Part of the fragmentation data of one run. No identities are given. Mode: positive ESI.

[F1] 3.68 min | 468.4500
81.0713	47
84.0843	37
85.0688	45
102.0963	365
103.0933	70
123.1202	36
278.7350	85
311.3028	999
311.9359	56
312.3042	364
359.3287	55
368.3593	335
369.3619	175
468.4527	37

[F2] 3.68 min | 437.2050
146.0648	125
163.0339	36
183.1175	65
195.1808	42
234.0201	37
245.1222	40
256.2744	39
260.1423	49
261.1457	39
262.2562	50
263.1500	85
273.1172	72
303.1283	226
437.2048	999

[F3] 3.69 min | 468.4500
84.0489	41
85.1010	61
102.0970	310
123.1187	58
143.0910	71
184.1680	45
268.2180	42
311.3039	999
312.3088	260
344.9031	174
368.3591	452
369.3585	147
370.3794	73
394.3766	69

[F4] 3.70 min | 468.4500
62.0648	64
81.0740	47
91.0534	50
95.0677	61
98.9892	148
102.0948	304
131.8823	64
311.3006	999
312.3112	277
368.3453	121
368.3650	271
369.3656	251
375.1103	82
426.0078	67

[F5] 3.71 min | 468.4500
85.0686	136
95.0891	59
102.0839	56
102.0948	135
167.0915	55
311.3055	999
312.2889	57
316.1597	79
318.0291	140
347.8403	73
368.3572	141
369.3636	87
392.7776	65
416.8480	69

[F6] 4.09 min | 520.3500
120.9846	45
125.0046	51
137.0727	682
194.9834	46
278.9054	97
290.1200	111
308.1306	145
368.9901	63
406.2673	122
407.2717	54
411.9706	47
427.7894	62
503.3367	51
520.3497	999

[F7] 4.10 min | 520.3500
125.0031	21
137.0744	260
138.0771	36
147.0588	20
248.1057	39
249.0985	20
290.1981	24
308.1292	124
378.2688	65
405.2629	30
406.2581	23
477.3596	22
503.3323	21
520.3480	999

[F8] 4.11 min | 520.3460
137.0735	262
138.0746	31
147.0557	30
152.0376	29
161.0727	17
184.0832	39
290.1152	92
308.1300	94
378.2708	39
379.2571	15
406.2672	35
425.8004	24
502.3311	28
520.3455	999

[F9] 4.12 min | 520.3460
104.1094	15
137.0744	346
152.0404	17
248.1134	17
290.1111	47
292.0887	17
308.1319	105
378.2683	28
390.1322	13
406.2679	113
407.2711	15
459.3441	23
477.3592	16
520.3500	999

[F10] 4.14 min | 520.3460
120.0568	24
137.0725	365
147.0548	37
151.0556	29
184.0743	52
269.9702	27
290.1189	85
308.1311	152
309.1372	26
378.2610	46
406.2675	55
459.3296	48
502.3324	23
520.3450	999

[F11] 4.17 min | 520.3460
137.0729	604
248.1185	67
308.1335	74
378.2569	201
378.2854	44
406.2420	42
407.2574	97
427.7768	62
427.8217	46
459.3281	53
477.3546	76
502.3370	66
503.3222	37
520.3495	999

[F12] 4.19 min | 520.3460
102.0607	16
137.0724	596
147.0604	29
182.0555	16
290.1248	23
291.1154	52
308.1309	83
378.2765	130
379.2657	46
406.2574	30
407.2644	36
408.2744	16
459.3521	22
520.3452	999

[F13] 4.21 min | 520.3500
106.0705	45
137.0731	642
138.0733	64
139.9872	42
176.1180	37
213.1012	47
248.1061	50
308.1287	125
378.2754	47
406.2748	77
459.3282	71
485.3137	41
503.3248	42
520.3458	999

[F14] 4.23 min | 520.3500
81.0736	27
137.0733	459
152.1105	35
184.0725	113
196.1292	33
226.1089	29
285.0850	34
290.1234	44
308.1285	198
379.2669	41
390.0917	33
406.2726	54
478.3502	37
520.3451	999

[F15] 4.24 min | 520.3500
86.1040	16
124.1283	20
132.1110	17
137.0722	326
138.0755	46
169.1087	19
263.1206	29
266.1147	51
290.1149	65
308.1291	136
379.2831	43
406.2754	40
423.8148	18
520.3503	999

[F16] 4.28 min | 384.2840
84.0480	999
93.0709	89
94.0752	57
102.0588	237
103.0551	60
123.0070	57
128.0598	199
130.0533	84
141.0767	53
145.1028	140
148.0684	109
212.8800	49
287.8548	258
289.8469	53

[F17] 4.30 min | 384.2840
81.0746	200
83.0918	220
84.0491	999
96.0867	118
102.0571	298
105.0764	148
107.0942	135
111.0850	118
113.0714	123
130.0559	844
210.0802	115
287.8406	130
287.8654	175
289.8519	253

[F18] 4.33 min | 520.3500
137.0733	367
138.0737	22
147.0560	14
152.0383	15
194.0474	19
248.1130	10
266.1184	36
290.1163	28
308.1303	145
378.2740	62
406.2667	51
407.2607	21
502.3373	11
520.3469	999

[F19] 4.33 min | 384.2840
79.0639	155
80.0513	87
81.0733	122
84.0471	999
93.0736	132
97.0702	217
102.0569	267
130.0551	217
165.8797	102
187.0733	130
192.1093	85
258.1948	80
287.8528	295
368.4091	110

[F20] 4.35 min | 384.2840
65.0456	151
79.0572	126
83.0916	148
84.0483	999
93.0733	119
97.1080	261
102.0590	326
107.0934	184
130.0564	145
148.0651	179
216.9370	69
287.8538	291
287.8712	79
355.3932	88

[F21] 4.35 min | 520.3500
137.0733	475
138.0773	34
152.0372	22
194.0490	19
266.1192	17
290.1195	46
291.1193	16
308.1275	110
378.2704	77
379.2711	15
406.2657	75
407.2668	17
502.3369	16
520.3477	999

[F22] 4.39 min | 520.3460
137.0729	346
138.0746	23
152.0328	13
194.0463	12
248.1071	28
266.1188	14
290.1201	59
308.1272	83
378.2686	83
379.2634	11
406.2665	77
407.2673	27
502.3311	11
520.3456	999

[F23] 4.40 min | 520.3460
137.0719	420
138.0775	21
147.0570	25
194.0476	17
248.1048	27
266.1172	34
290.1172	36
308.1307	58
378.2655	76
379.2748	12
406.2642	75
407.2639	17
408.2654	21
520.3458	999

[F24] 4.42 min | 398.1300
141.9813	80
169.9779	211
180.9951	70
181.9999	89
208.9909	292
209.9974	435
211.0030	237
223.0053	444
224.0120	103
237.0194	79
251.0325	135
293.0866	999
294.0885	238
295.0836	124

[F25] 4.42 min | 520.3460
137.0735	550
138.0754	105
194.0518	29
226.0812	23
290.1225	106
308.1170	48
308.1376	45
378.2602	26
378.2861	35
397.1109	29
406.2792	36
407.2651	86
407.7943	40
520.3469	999

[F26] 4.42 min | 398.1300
169.9803	95
180.9940	138
208.9888	354
209.9966	568
211.0031	209
211.9930	77
223.0057	560
224.0129	74
237.0205	165
251.0360	124
293.0846	999
294.0880	132
295.0821	168
311.0951	94

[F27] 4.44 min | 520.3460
86.1047	44
137.0718	477
138.0710	143
157.0689	40
194.0472	46
221.1289	48
266.1138	48
308.1292	131
378.2721	36
381.3101	35
406.2763	43
459.3300	52
502.3316	36
520.3445	999

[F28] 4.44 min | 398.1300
141.9866	68
167.9635	57
180.9929	120
208.9893	301
209.9980	266
211.0019	310
223.0060	418
224.0120	78
237.0208	73
251.0392	133
293.0851	999
294.0882	161
295.0886	68
306.1171	91

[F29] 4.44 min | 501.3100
256.9759	290
257.0074	153
328.9627	273
329.0038	131
357.0233	168
359.0244	135
373.0203	999
374.0296	411
375.0170	477
396.0295	139
398.0497	231
400.0449	207
407.7689	237
501.3144	366

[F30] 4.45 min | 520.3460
137.0574	167
137.0740	563
183.0484	70
308.1191	67
308.1350	70
323.3447	86
378.2580	74
406.2511	80
406.2785	75
425.7989	102
476.3447	72
484.7027	106
502.3100	82
520.3466	999

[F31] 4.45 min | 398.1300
141.9826	99
167.9675	55
168.9693	56
169.9758	132
180.9999	53
208.9923	355
209.9980	542
211.0028	288
223.0052	627
224.0128	75
237.0243	169
293.0866	999
294.0880	185
311.0960	106

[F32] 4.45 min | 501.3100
271.9304	165
273.0296	183
289.7063	158
315.9890	183
372.0319	293
373.0209	999
374.0245	372
375.0196	613
376.0221	180
396.0355	261
398.0492	935
400.0490	209
463.3329	158
501.3036	482

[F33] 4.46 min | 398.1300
141.9797	130
167.9595	156
168.9676	68
169.9777	164
208.9900	205
209.9997	455
211.0031	234
223.0073	449
224.0122	101
236.0010	87
237.0220	136
293.0865	999
294.0919	123
311.0994	127

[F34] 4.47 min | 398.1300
169.9768	86
180.9888	80
182.0027	80
200.2091	92
208.9895	160
209.9958	410
223.0059	660
224.0086	99
237.0233	158
251.0344	179
293.0852	999
294.0916	151
295.0877	82
311.0924	105

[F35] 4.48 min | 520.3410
137.0711	256
146.0682	67
168.0816	60
196.1416	91
203.1089	59
231.1460	53
290.1276	168
301.0928	137
308.1238	101
405.2590	76
458.3228	72
475.3345	142
501.3094	70
520.3436	999

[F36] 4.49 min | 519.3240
119.0503	233
137.0706	999
184.0762	593
282.1353	376
286.0952	248
304.1560	293
308.9960	338
310.1279	263
328.1244	338
354.8631	293
406.2694	406
407.2679	593
481.1392	323
519.3303	879

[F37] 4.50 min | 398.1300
137.0161	85
159.0012	74
167.9681	97
168.9713	129
169.9759	103
179.9903	193
180.9926	213
208.9886	383
210.0007	715
211.0004	181
223.0016	395
252.0426	127
293.0874	999
295.0837	172

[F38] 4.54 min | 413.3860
81.0759	69
84.0839	999
91.0570	173
95.0788	85
130.0887	139
140.0338	68
149.0373	55
151.0283	54
170.9903	54
193.9993	57
198.1507	57
212.2418	54
327.7488	88
370.2604	57

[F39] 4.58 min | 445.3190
81.0702	341
91.0579	540
93.0710	360
95.0836	450
105.0762	999
119.0901	495
129.0696	401
131.0891	551
143.0872	600
145.1025	404
171.1158	345
185.1279	474
223.1575	341
247.1612	467

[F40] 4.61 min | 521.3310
95.0879	177
159.1203	114
184.0825	89
208.0055	87
228.1605	102
362.0836	123
407.2625	283
408.2722	191
425.8049	98
459.3314	408
459.3539	161
477.3468	399
503.3121	185
521.3356	999

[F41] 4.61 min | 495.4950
86.1012	23
104.1117	78
112.0784	23
125.0050	46
140.1024	23
140.1128	24
166.0695	20
184.0791	140
212.2428	47
236.2473	21
266.2536	109
284.2660	25
385.9381	17
495.4979	999

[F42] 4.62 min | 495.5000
86.1007	52
95.0874	23
104.1112	190
112.0826	20
125.0022	40
140.1102	33
184.0794	310
212.2411	26
220.2199	35
266.2545	75
266.2714	22
284.2603	41
339.1078	31
495.4998	999

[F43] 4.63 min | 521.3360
86.1025	108
137.0739	143
138.0953	163
293.1855	111
295.2186	122
407.2622	469
408.2695	97
408.2880	121
459.3314	363
460.3315	168
477.3530	80
478.3490	186
503.3306	161
521.3404	999

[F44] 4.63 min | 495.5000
86.1011	114
87.1036	28
104.1106	207
124.0826	27
125.0015	98
130.9270	20
140.1124	51
184.0771	385
212.2429	81
220.2102	19
266.2508	64
284.2643	49
313.2748	27
495.4998	999

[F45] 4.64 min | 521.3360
138.0965	91
172.1087	97
245.1503	50
404.1063	73
407.2665	757
407.7921	60
408.2642	119
459.3300	396
460.3344	195
477.3433	152
478.3454	158
503.3236	138
504.3079	113
521.3339	999

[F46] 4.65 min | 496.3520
86.0988	470
98.9873	98
102.0540	89
104.1112	639
105.1170	91
125.0013	215
125.0110	143
140.1102	109
166.0636	80
184.0769	999
212.2426	108
266.2552	173
284.2701	157
308.2991	91

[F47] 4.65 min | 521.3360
86.0999	124
91.0555	194
138.0963	283
309.1915	100
407.2679	999
408.2682	152
409.2737	167
415.3444	113
459.3369	718
460.3538	145
477.3388	181
478.3516	355
503.3230	95
521.3365	961

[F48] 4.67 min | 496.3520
86.1004	272
104.1120	455
112.0814	129
124.0842	55
125.0044	155
163.0199	66
166.0747	56
184.0799	999
185.0835	64
236.2510	53
266.2539	202
267.2532	66
284.2654	79
313.2908	63

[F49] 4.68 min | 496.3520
86.1016	435
104.1121	880
105.0747	114
124.9406	161
125.0067	533
164.0183	103
166.0699	105
181.0351	103
183.1214	116
184.0794	999
248.2428	150
266.2563	233
284.2659	211
327.2997	139

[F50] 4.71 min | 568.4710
123.1207	81
166.1602	22
311.3025	999
312.3066	159
368.3601	576
369.3628	134
370.3626	22
394.3740	25

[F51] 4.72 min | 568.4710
81.0739	52
95.0906	26
102.0953	229
103.1001	24
123.1208	130
124.1219	49
128.1083	34
311.3017	999
312.3068	203
368.3636	619
369.3641	226
394.3862	36

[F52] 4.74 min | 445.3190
91.0537	426
93.0746	393
105.0722	999
107.0887	585
119.0937	644
131.0882	485
143.0882	514
145.1080	713
155.0870	412
159.1244	421
183.1188	421
185.1436	473
195.1218	594
209.1376	476

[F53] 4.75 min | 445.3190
91.0568	525
93.0723	721
105.0750	999
107.0871	472
131.0887	623
141.0756	554
143.0890	498
145.1066	489
157.1097	623
169.1093	429
181.1072	889
183.1209	704
207.1223	443
209.1351	606

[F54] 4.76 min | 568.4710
123.1219	55
311.3005	999
312.3043	154
368.3601	762
369.3633	177
370.3645	24
394.3802	26

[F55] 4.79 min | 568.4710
81.0741	55
84.0853	37
102.0952	242
123.1204	159
311.3025	999
312.3035	118
368.3615	688
369.3661	134

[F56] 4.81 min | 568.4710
81.0753	68
102.0947	310
103.1024	44
123.1209	151
124.1213	34
128.1148	30
195.1257	26
311.3011	999
311.3669	29
312.3028	241
368.3600	631
369.3617	191
394.3766	40
496.9872	29

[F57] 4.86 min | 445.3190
91.0568	815
93.0733	708
95.0898	379
105.0737	999
107.0908	361
119.0878	410
131.0917	750
143.0889	547
145.1059	646
147.1199	535
163.0621	428
171.1230	488
183.1181	693
347.8172	417

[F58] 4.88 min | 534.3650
137.0734	379
138.0750	26
194.0473	8
248.1045	13
249.1006	16
266.1202	16
290.1201	57
308.1284	126
309.1310	13
392.2829	32
420.2827	37
421.2931	8
516.3477	21
534.3627	999

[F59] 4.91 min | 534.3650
137.0732	335
138.0741	9
152.0381	11
194.0475	10
248.1063	16
266.1161	12
290.1205	41
308.1309	133
309.1336	16
392.2829	28
420.2807	33
421.2839	12
534.3628	999

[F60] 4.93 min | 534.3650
137.0734	334
138.0717	19
194.0481	16
248.1060	24
266.1176	25
290.1159	44
308.1295	131
309.1288	13
392.2883	36
393.2843	8
420.2846	35
421.2867	15
516.3613	12
534.3632	999
